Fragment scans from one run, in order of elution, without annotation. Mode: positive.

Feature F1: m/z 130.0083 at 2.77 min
{97.007   15 | 120.959   16 | 121.958   23 | 130.008   100}

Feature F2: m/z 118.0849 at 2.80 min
{100.048   23 | 118.085   100}

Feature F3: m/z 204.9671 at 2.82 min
{101.061   38 | 120.024   39 | 127.972   53 | 145.049   29 | 169.087   9 | 174.108   100 | 176.010   39 | 181.950   29 | 186.110   71 | 186.958   78 | 187.033   36 | 188.129   68}

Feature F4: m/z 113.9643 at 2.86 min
{113.017   8 | 113.071   21 | 113.106   13 | 113.963   37 | 113.981   10 | 114.092   100}

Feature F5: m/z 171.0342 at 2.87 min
{81.069   25 | 90.905   16 | 130.008   63 | 130.962   12 | 148.019   100 | 154.095   12 | 154.979   15}

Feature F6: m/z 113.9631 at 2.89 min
{94.774   3 | 113.962   100}

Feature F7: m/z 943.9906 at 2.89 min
{270.096   21 | 276.078   26 | 424.201   26 | 446.364   33 | 470.901   24 | 498.014   30 | 507.971   30 | 531.436   39 | 585.132   19 | 622.023   23 | 679.914   24 | 685.242   27 | 685.842   22 | 693.249   24 | 716.101   23 | 718.738   27 | 750.617   22 | 833.382   24 | 841.269   24 | 899.800   22 | 927.458   20 | 944.002   100}

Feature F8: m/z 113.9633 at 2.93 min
{90.953   100 | 113.965   51}

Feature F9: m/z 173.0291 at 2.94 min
{102.059   18 | 117.989   28 | 128.955   15 | 131.017   24 | 131.926   46 | 132.002   100 | 148.975   20 | 149.021   29 | 149.942   71 | 150.015   48 | 153.955   23 | 155.090   26 | 156.102   24 | 173.030   20}

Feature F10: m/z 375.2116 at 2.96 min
{163.070   100 | 177.096   41 | 188.118   23 | 206.086   23 | 228.942   31 | 247.105   36 | 250.052   36 | 252.849   28 | 262.987   25 | 267.130   74 | 267.162   38 | 270.100   38 | 282.961   25 | 283.215   51 | 285.137   63 | 308.037   21 | 329.205   34 | 343.223   27 | 344.189   30 | 347.231   26 | 361.199   48 | 373.360   22}

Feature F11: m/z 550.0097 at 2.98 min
{116.964   13 | 239.108   15 | 268.975   16 | 283.258   13 | 296.895   11 | 303.851   19 | 320.905   15 | 340.799   12 | 344.843   13 | 474.937   18 | 483.001   26 | 485.917   11 | 491.216   12 | 494.136   17 | 507.928   18 | 508.967   14 | 511.985   12 | 525.989   15 | 526.996   100 | 527.499   22 | 538.501   41 | 539.018   12}

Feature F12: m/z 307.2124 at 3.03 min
{107.071   30 | 108.074   44 | 114.141   29 | 120.081   100 | 149.115   30 | 149.987   31 | 152.965   33 | 153.002   22 | 153.023   40 | 158.993   19 | 171.017   27 | 178.947   25 | 182.031   22 | 196.860   35 | 215.126   16 | 221.095   25 | 234.061   17 | 240.102   27 | 241.078   14 | 283.043   21 | 286.051   17 | 307.212   83}

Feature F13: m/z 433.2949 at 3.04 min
{179.003   100 | 180.980   22 | 194.990   33 | 196.097   34 | 196.982   49 | 198.996   38 | 208.952   36 | 213.004   26 | 214.984   52 | 229.005   38 | 230.008   37 | 245.092   26 | 269.000   29 | 281.106   35 | 305.871   42 | 307.146   51 | 311.254   48 | 315.080   41 | 368.900   56 | 387.250   46 | 390.895   24 | 415.704   30}

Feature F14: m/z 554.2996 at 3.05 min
{164.928   17 | 165.103   30 | 181.116   30 | 195.115   19 | 209.006   25 | 219.151   22 | 247.139   19 | 278.193   22 | 279.137   29 | 292.163   46 | 314.889   17 | 318.175   34 | 340.684   34 | 376.190   35 | 385.243   17 | 390.239   21 | 416.900   23 | 422.216   26 | 431.230   100 | 431.731   77 | 432.011   20 | 464.875   30}

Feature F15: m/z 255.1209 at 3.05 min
{141.123   13 | 192.937   11 | 215.064   7 | 231.050   7 | 253.253   8 | 255.119   100}

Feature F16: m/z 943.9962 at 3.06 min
{208.942   20 | 284.139   14 | 325.043   16 | 434.010   12 | 438.222   9 | 446.211   8 | 468.171   19 | 484.939   10 | 623.259   15 | 645.599   23 | 647.823   10 | 700.504   18 | 701.342   17 | 722.126   19 | 808.593   11 | 825.960   8 | 860.191   20 | 873.045   13 | 883.668   11 | 891.236   15 | 910.912   13 | 943.999   100}

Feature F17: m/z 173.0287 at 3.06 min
{76.075   18 | 81.071   4 | 84.084   18 | 91.904   16 | 101.943   9 | 102.104   30 | 118.982   16 | 122.020   18 | 130.963   23 | 131.026   6 | 131.925   11 | 132.002   30 | 132.028   12 | 132.088   3 | 132.927   22 | 133.005   16 | 149.940   25 | 150.014   100 | 150.984   19 | 156.099   16 | 157.093   13 | 173.029   21}

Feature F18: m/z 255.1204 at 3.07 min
{85.101   58 | 125.059   82 | 163.134   75 | 184.994   75 | 195.117   84 | 203.896   77 | 211.204   43 | 224.999   94 | 237.113   88 | 237.174   100 | 239.147   93}

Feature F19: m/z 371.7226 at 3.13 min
{86.095   43 | 88.035   36 | 106.052   100 | 107.056   60 | 161.037   40 | 163.075   40 | 187.102   34 | 195.099   35 | 197.115   34 | 215.101   31 | 234.122   38 | 266.145   35 | 269.306   31 | 300.982   41 | 310.210   68 | 312.151   35 | 329.202   27 | 336.796   29 | 343.895   33 | 347.190   25 | 355.088   30 | 370.195   26}

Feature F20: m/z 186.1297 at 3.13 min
{99.063   14 | 105.935   13 | 117.935   12 | 118.944   17 | 119.979   13 | 127.095   12 | 128.947   12 | 129.066   8 | 143.008   15 | 143.947   10 | 144.924   14 | 145.105   7 | 145.929   30 | 146.094   10 | 160.968   10 | 163.114   100 | 163.941   21 | 164.115   17 | 167.105   17 | 181.120   37 | 181.953   17}

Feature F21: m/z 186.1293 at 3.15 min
{77.004   7 | 84.957   26 | 117.936   10 | 117.986   27 | 119.972   27 | 124.958   22 | 127.091   23 | 128.944   24 | 143.960   26 | 145.931   69 | 146.932   16 | 154.926   18 | 159.967   31 | 161.942   36 | 162.011   24 | 163.116   100 | 163.921   16 | 163.946   22 | 164.114   28 | 164.134   29 | 179.959   21 | 181.950   81}

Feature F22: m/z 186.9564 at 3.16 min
{97.968   12 | 101.937   12 | 118.939   2 | 119.976   11 | 127.089   15 | 135.947   12 | 141.962   10 | 144.919   11 | 145.107   40 | 145.936   13 | 146.117   26 | 163.114   100 | 163.937   18 | 164.119   15 | 164.941   4 | 164.975   13 | 181.008   16}

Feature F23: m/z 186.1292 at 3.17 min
{90.948   19 | 117.980   27 | 122.064   18 | 123.113   23 | 123.861   21 | 127.096   29 | 128.952   16 | 140.113   21 | 140.993   24 | 141.964   21 | 142.089   89 | 146.955   13 | 149.130   21 | 159.972   17 | 163.113   100 | 164.117   14 | 167.130   7 | 169.122   26 | 171.139   24 | 181.144   30 | 181.952   62 | 182.953   21}

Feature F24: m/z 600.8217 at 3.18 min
{98.024   34 | 116.073   100 | 127.075   35 | 257.133   42 | 279.200   32 | 297.193   32 | 309.158   82 | 325.184   65 | 333.674   44 | 349.175   31 | 432.368   33 | 441.771   34 | 444.265   32 | 446.273   31 | 472.266   44 | 473.264   53 | 541.316   34 | 543.291   71 | 543.799   40 | 569.302   44 | 598.365   31 | 600.826   46}

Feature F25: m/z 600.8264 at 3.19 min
{116.072   65 | 155.081   21 | 172.112   24 | 195.108   34 | 226.131   32 | 227.107   31 | 255.982   24 | 256.015   22 | 260.125   24 | 267.182   21 | 279.159   35 | 295.180   22 | 311.162   38 | 341.181   23 | 358.221   25 | 394.861   34 | 444.246   27 | 472.250   100 | 491.292   55 | 535.277   37 | 543.297   31 | 543.956   23}

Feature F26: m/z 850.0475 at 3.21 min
{297.930   6 | 319.937   7 | 344.979   8 | 389.951   6 | 411.941   7 | 420.992   6 | 422.044   6 | 430.934   5 | 431.955   6 | 461.996   9 | 511.739   6 | 563.961   11 | 621.257   6 | 636.693   6 | 636.830   8 | 656.994   7 | 675.978   39 | 714.371   6 | 751.640   6 | 808.000   100 | 809.002   18 | 850.052   29}

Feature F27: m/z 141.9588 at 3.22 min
{85.100   48 | 96.970   29 | 97.967   100 | 102.013   33 | 113.058   27 | 120.026   32 | 129.978   32}

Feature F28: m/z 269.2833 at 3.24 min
{123.116   18 | 126.137   19 | 163.060   27 | 207.212   18 | 209.983   4 | 228.012   8 | 228.982   13 | 233.006   16 | 233.105   12 | 233.239   20 | 244.086   13 | 251.163   16 | 251.185   17 | 266.014   8 | 269.286   100}

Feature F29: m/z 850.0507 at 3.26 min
{169.085   7 | 276.981   7 | 299.929   9 | 317.916   9 | 328.971   7 | 478.023   7 | 543.964   7 | 563.971   9 | 583.959   6 | 591.992   7 | 611.043   8 | 635.980   9 | 675.986   15 | 676.979   9 | 677.977   7 | 766.729   10 | 767.631   8 | 808.001   100 | 808.992   33 | 809.041   12 | 809.994   9 | 850.047   34}

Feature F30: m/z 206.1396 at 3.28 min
{90.950   14 | 113.058   4 | 145.929   6 | 165.931   17 | 181.951   17 | 188.129   17 | 191.104   13 | 197.973   9 | 206.141   100}

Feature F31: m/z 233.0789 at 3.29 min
{99.982   19 | 114.066   23 | 154.998   5 | 167.952   25 | 188.129   25 | 202.103   16 | 233.079   100}

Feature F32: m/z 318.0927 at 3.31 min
{131.065   10 | 135.118   10 | 167.017   10 | 187.022   23 | 190.096   8 | 213.018   9 | 216.046   100 | 216.097   8 | 217.048   18 | 226.057   12 | 237.116   9 | 242.052   8 | 244.066   13 | 246.058   64 | 247.061   10 | 249.873   8 | 256.942   9 | 258.060   24 | 268.117   9 | 275.089   14 | 287.081   10 | 294.038   9}

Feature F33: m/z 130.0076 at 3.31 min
{98.012   28 | 109.993   25 | 110.020   79 | 114.974   26 | 130.007   100}

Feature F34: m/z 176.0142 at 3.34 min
{102.014   26 | 116.963   13 | 140.110   20 | 146.998   20 | 158.001   100 | 158.116   39 | 158.960   20 | 158.989   5 | 167.008   28 | 176.010   73}

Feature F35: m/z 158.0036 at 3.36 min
{103.076   27 | 106.992   100 | 114.092   20 | 114.968   23 | 116.977   47 | 125.004   87 | 135.943   13 | 139.109   34 | 149.043   13 | 158.006   96}

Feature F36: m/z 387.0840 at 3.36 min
{125.099   7 | 131.061   9 | 139.024   13 | 152.994   9 | 155.014   21 | 164.964   7 | 167.017   7 | 178.077   10 | 179.079   9 | 181.126   8 | 224.026   9 | 241.149   7 | 283.104   6 | 286.091   8 | 311.081   7 | 350.032   7 | 351.063   10 | 368.189   11 | 379.058   9 | 383.279   7 | 385.240   9 | 387.083   100}

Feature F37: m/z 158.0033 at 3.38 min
{106.991   70 | 107.042   5 | 113.094   24 | 114.013   16 | 116.975   70 | 117.933   7 | 118.966   28 | 124.999   42 | 128.963   20 | 149.009   19 | 158.002   100}

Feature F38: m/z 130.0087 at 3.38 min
{88.981   16 | 110.021   20 | 114.962   17 | 120.024   38 | 130.007   100}

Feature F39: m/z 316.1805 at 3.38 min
{111.119   3 | 156.068   4 | 163.073   100 | 164.074   14 | 165.088   3 | 177.087   13 | 178.088   7 | 207.095   6 | 208.132   4 | 209.111   7 | 225.127   3 | 239.125   89 | 239.274   3 | 240.127   7 | 241.134   4 | 246.062   4 | 248.011   3 | 283.148   4 | 289.017   3 | 293.028   3 | 309.918   3 | 316.177   4}

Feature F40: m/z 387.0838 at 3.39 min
{102.058   19 | 103.056   12 | 139.022   16 | 157.083   17 | 167.016   16 | 170.001   10 | 178.073   10 | 181.088   16 | 193.100   31 | 196.047   13 | 211.098   13 | 225.028   11 | 253.053   11 | 257.108   13 | 269.051   13 | 289.175   11 | 306.088   12 | 315.034   10 | 327.263   12 | 329.205   13 | 351.098   11 | 387.082   100}

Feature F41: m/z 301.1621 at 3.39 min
{135.080   12 | 155.103   27 | 160.123   38 | 163.072   100 | 182.161   16 | 195.993   30 | 207.101   22 | 212.941   27 | 214.955   31 | 218.975   29 | 219.031   21 | 225.106   69 | 234.933   27 | 236.952   26 | 242.886   22 | 253.103   19 | 256.958   27 | 259.132   27 | 279.077   19 | 283.028   15 | 283.167   34 | 285.175   44}

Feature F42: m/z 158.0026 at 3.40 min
{99.984   19 | 106.992   94 | 116.977   37 | 125.002   24 | 128.950   48 | 130.007   38 | 139.118   19 | 148.015   16 | 148.073   22 | 158.001   100}

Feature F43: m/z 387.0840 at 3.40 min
{86.057   7 | 129.060   9 | 131.062   6 | 137.097   5 | 139.025   6 | 140.023   6 | 165.072   5 | 167.013   6 | 178.076   9 | 193.105   11 | 197.042   6 | 206.094   5 | 303.940   7 | 311.079   10 | 325.214   6 | 330.010   5 | 340.934   5 | 341.085   6 | 351.057   7 | 352.049   6 | 354.205   7 | 387.080   100}

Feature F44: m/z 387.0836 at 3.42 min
{85.099   3 | 131.058   3 | 139.021   20 | 151.021   3 | 155.015   4 | 167.017   15 | 178.079   7 | 179.081   3 | 183.003   2 | 183.105   3 | 187.022   5 | 193.102   11 | 194.107   4 | 196.044   3 | 211.052   4 | 212.047   3 | 221.114   3 | 286.086   4 | 286.231   3 | 306.098   6 | 357.206   2 | 387.083   100}

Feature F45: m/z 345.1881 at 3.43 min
{127.115   11 | 163.076   49 | 164.077   7 | 176.944   7 | 177.088   66 | 178.091   17 | 194.940   10 | 202.114   6 | 207.098   100 | 208.088   6 | 229.967   6 | 236.962   9 | 239.128   28 | 260.217   8 | 269.136   23 | 283.123   6 | 283.147   10 | 315.176   15 | 325.256   10 | 326.263   6 | 327.071   7 | 333.182   7}

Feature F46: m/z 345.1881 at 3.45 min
{139.034   6 | 161.066   4 | 163.074   33 | 177.088   50 | 178.091   10 | 179.087   6 | 207.100   100 | 208.097   13 | 209.115   7 | 210.963   6 | 216.046   5 | 239.131   7 | 245.191   5 | 253.140   5 | 269.141   13 | 270.137   6 | 283.144   10 | 285.222   7 | 299.044   7 | 325.220   5 | 326.174   4 | 343.179   6}

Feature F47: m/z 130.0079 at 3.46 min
{75.094   19 | 87.023   48 | 88.982   51 | 95.047   41 | 99.007   40 | 111.968   55 | 130.007   100}

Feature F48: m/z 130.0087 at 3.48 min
{78.998   18 | 88.985   20 | 97.002   24 | 106.994   19 | 130.010   100}

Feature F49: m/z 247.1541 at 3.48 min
{103.054   5 | 104.065   5 | 113.060   13 | 113.965   5 | 117.087   6 | 131.042   5 | 131.062   13 | 162.090   10 | 166.029   5 | 167.016   100 | 168.015   13 | 169.018   5 | 170.015   5 | 184.042   11 | 185.026   5 | 187.022   13 | 190.107   5 | 204.132   5 | 226.052   29 | 227.059   8 | 228.039   6 | 244.062   61}

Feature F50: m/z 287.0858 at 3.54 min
{103.055   1 | 120.082   2 | 131.060   2 | 162.092   4 | 166.034   3 | 167.016   45 | 168.019   4 | 184.042   11 | 185.023   2 | 187.019   4 | 190.097   1 | 226.052   17 | 228.048   1 | 244.064   29 | 245.065   3 | 246.059   100 | 247.063   9 | 248.059   4 | 262.071   3 | 264.069   8 | 265.072   1 | 287.084   6}

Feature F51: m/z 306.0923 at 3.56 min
{113.065   5 | 137.009   9 | 166.037   9 | 167.016   20 | 174.956   8 | 184.042   14 | 187.045   5 | 223.192   4 | 224.068   8 | 226.051   5 | 235.873   6 | 244.062   26 | 246.058   100 | 248.054   21 | 269.175   5 | 272.128   7 | 276.923   4 | 280.137   5 | 282.043   7 | 285.086   4 | 287.083   6 | 288.076   5}

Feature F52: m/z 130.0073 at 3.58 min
{88.984   36 | 116.974   18 | 124.975   14 | 130.009   100}

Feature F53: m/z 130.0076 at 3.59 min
{88.985   36 | 102.017   21 | 130.009   100}

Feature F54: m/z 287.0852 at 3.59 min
{103.057   14 | 121.011   13 | 153.004   11 | 155.021   11 | 156.130   12 | 167.018   40 | 191.060   11 | 202.123   10 | 204.052   10 | 205.197   12 | 208.214   16 | 210.122   15 | 226.052   17 | 227.069   11 | 244.042   13 | 244.066   10 | 246.063   100 | 247.074   10 | 264.072   24 | 269.114   10 | 269.245   13 | 287.089   16}

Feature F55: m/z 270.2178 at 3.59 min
{111.122   42 | 113.144   34 | 125.134   31 | 129.124   28 | 136.119   28 | 153.090   25 | 156.972   28 | 172.039   28 | 173.992   23 | 174.095   35 | 181.047   28 | 183.067   33 | 187.171   28 | 210.196   70 | 211.192   44 | 211.214   32 | 219.073   28 | 227.207   100 | 228.213   25 | 229.218   25 | 237.142   26 | 255.168   33}

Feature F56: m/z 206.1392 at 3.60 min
{103.074   17 | 142.122   15 | 145.928   28 | 149.080   15 | 156.023   11 | 190.061   8 | 206.141   100}

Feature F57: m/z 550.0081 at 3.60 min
{115.960   55 | 133.971   17 | 227.919   26 | 238.956   20 | 267.121   17 | 297.981   15 | 299.259   20 | 309.824   16 | 319.953   15 | 321.930   21 | 444.532   23 | 458.988   16 | 460.126   23 | 508.989   19 | 511.504   21 | 516.047   16 | 526.997   100 | 527.485   33 | 528.010   26 | 537.494   20 | 538.008   28 | 538.503   58}

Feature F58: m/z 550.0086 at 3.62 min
{113.958   20 | 115.959   13 | 119.951   15 | 133.971   30 | 177.123   18 | 226.930   14 | 304.057   15 | 308.210   15 | 343.168   15 | 375.860   13 | 441.148   15 | 452.943   21 | 454.924   16 | 470.986   16 | 501.194   18 | 505.220   14 | 518.995   15 | 526.486   18 | 526.993   100 | 528.485   21 | 533.352   15 | 538.505   50}

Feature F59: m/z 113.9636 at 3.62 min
{86.054   62 | 90.946   56 | 113.964   100}

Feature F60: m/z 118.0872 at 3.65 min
{99.943   9 | 118.086   100}

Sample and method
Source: Homo sapiens
Instrument: maXis
Study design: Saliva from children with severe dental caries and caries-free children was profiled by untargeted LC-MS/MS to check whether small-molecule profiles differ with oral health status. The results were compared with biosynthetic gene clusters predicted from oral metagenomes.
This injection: material: saliva; clinical group: severe dental caries; dentition stage: Mixed; method: C18 reverse phase, ESI positive, maXis; extract: methanol-water (4:1)
Dataset: Children Saliva
